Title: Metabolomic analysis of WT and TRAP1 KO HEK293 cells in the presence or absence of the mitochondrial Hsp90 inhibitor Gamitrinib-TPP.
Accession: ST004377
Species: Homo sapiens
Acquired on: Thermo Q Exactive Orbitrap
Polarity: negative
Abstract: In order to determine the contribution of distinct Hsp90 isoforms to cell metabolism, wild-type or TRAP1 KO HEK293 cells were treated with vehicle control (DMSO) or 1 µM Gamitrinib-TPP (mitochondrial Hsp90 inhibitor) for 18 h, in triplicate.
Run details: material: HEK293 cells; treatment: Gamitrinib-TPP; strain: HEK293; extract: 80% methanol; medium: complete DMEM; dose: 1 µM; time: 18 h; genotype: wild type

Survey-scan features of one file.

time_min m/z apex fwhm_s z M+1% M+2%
9.99 89.002 3.6e4 41 - - -
9.99 101.021 3.4e4 10 - - -
9.99 298.990 3.3e4 17 - - -
10.01 212.055 1.5e5 12 - - -
10.01 97.030 8.4e4 42 - - -
10.01 412.128 3.5e4 27 - - -
10.01 133.992 3.4e4 81 - - -
10.01 140.047 3.0e4 9 - - -
10.01 179.014 2.8e4 30 - - -
10.03 376.071 1.8e5 11 - - -
10.03 308.099 1.6e5 30 - - -
10.03 349.162 8.7e4 26 - - -
10.03 370.055 5.0e4 7 - - -
10.03 398.053 4.9e4 8 - - -
10.03 332.024 4.3e4 7 - - -
10.03 171.041 4.2e4 24 - - -
10.03 167.046 2.9e4 11 - - -
10.05 316.050 1.2e5 11 - - -
10.05 234.047 1.1e5 14 - - -
10.05 124.004 9.2e4 34 - - -
10.05 288.051 6.8e4 10 - - -
10.05 354.077 6.3e4 10 - - -
10.05 408.162 6.3e4 10 - - -
10.05 436.081 5.5e4 8 - - -
10.05 392.046 5.5e4 10 - - -
10.05 283.102 5.4e4 10 - - -
10.05 458.075 5.4e4 10 - - -
10.05 274.040 4.6e4 7 - - -
10.05 179.069 3.9e4 10 - - -
10.05 215.050 3.2e4 7 - - -
10.05 217.108 3.1e4 9 - - -
10.05 102.031 3.1e4 131 - - -
10.05 86.033 3.0e4 23 - - -
10.05 114.936 2.7e4 51 - - -
10.07 161.057 1.4e5 12 - - -
10.07 447.120 1.0e5 11 - - -
10.07 360.122 9.6e4 25 1 31 -
10.07 273.121 8.2e4 13 - - -
10.07 198.050 7.2e4 14 - - -
10.07 387.099 6.7e4 8 - - -
10.07 119.031 5.4e4 48 - - -
10.07 220.083 5.4e4 13 - - -
10.07 268.068 5.3e4 21 - - -
10.07 179.119 5.2e4 34 - - -
10.07 300.076 4.4e4 16 - - -
10.07 392.129 3.9e4 12 - - -
10.07 139.985 3.8e4 10 - - -
10.07 115.029 3.3e4 25 - - -
10.09 132.030 1.7e5 35 - - -
10.09 211.084 1.4e5 11 - - -
10.09 228.039 1.3e5 19 - - -
10.09 241.082 8.2e4 35 - - -
10.09 190.018 7.4e4 7 - - -
10.09 518.168 7.4e4 10 - - -
10.09 341.120 5.0e4 10 - - -
10.09 132.067 4.6e4 26 - - -
10.09 203.104 4.4e4 13 - - -
10.09 401.076 4.1e4 22 - - -
10.09 267.072 3.3e4 30 - - -
10.09 120.013 2.6e4 8 - - -
10.11 365.117 2.7e5 12 - - -
10.11 152.044 1.5e5 16 - - -
10.11 305.096 8.5e4 11 - - -
10.11 343.123 7.2e4 13 - - -
10.11 217.119 4.2e4 7 - - -
10.11 248.973 3.9e4 36 - - -
10.11 179.043 3.4e4 14 - - -
10.11 107.035 3.0e4 27 - - -
10.13 436.165 3.4e5 13 1 15 -
10.13 463.094 2.5e5 17 - - -
10.13 361.007 2.0e5 23 - - -
10.13 290.088 1.8e5 15 - - -
10.13 162.041 1.5e5 12 - - -
10.13 341.072 5.9e4 12 - - -
10.13 381.091 5.7e4 12 - - -
10.13 232.094 4.9e4 10 - - -
10.13 81.035 4.5e4 22 - - -
10.13 458.147 4.3e4 7 - - -
10.13 212.999 4.1e4 16 - - -
10.15 125.024 3.4e5 39 - - -
10.15 95.014 2.1e5 38 - - -
10.15 282.034 1.8e5 20 - - -
10.15 546.172 1.4e5 18 - - -
10.15 589.219 1.2e5 10 - - -
10.15 83.014 9.1e4 37 - - -
10.15 242.080 8.4e4 14 - - -
10.15 304.028 8.3e4 14 - - -
10.15 150.049 7.8e4 25 - - -
10.15 135.025 7.5e4 13 - - -
10.15 272.074 6.7e4 12 - - -
10.15 245.114 6.3e4 12 - - -
10.15 462.097 5.9e4 21 - - -
10.15 130.067 4.5e4 9 - - -
10.15 169.062 3.9e4 48 - - -
10.15 159.041 3.6e4 22 - - -
10.15 104.035 3.5e4 20 - - -
10.15 98.044 3.3e4 8 - - -
10.17 316.117 3.4e5 14 1 17 -
10.17 342.120 3.1e5 13 - - -
10.17 188.021 2.7e5 18 - - -
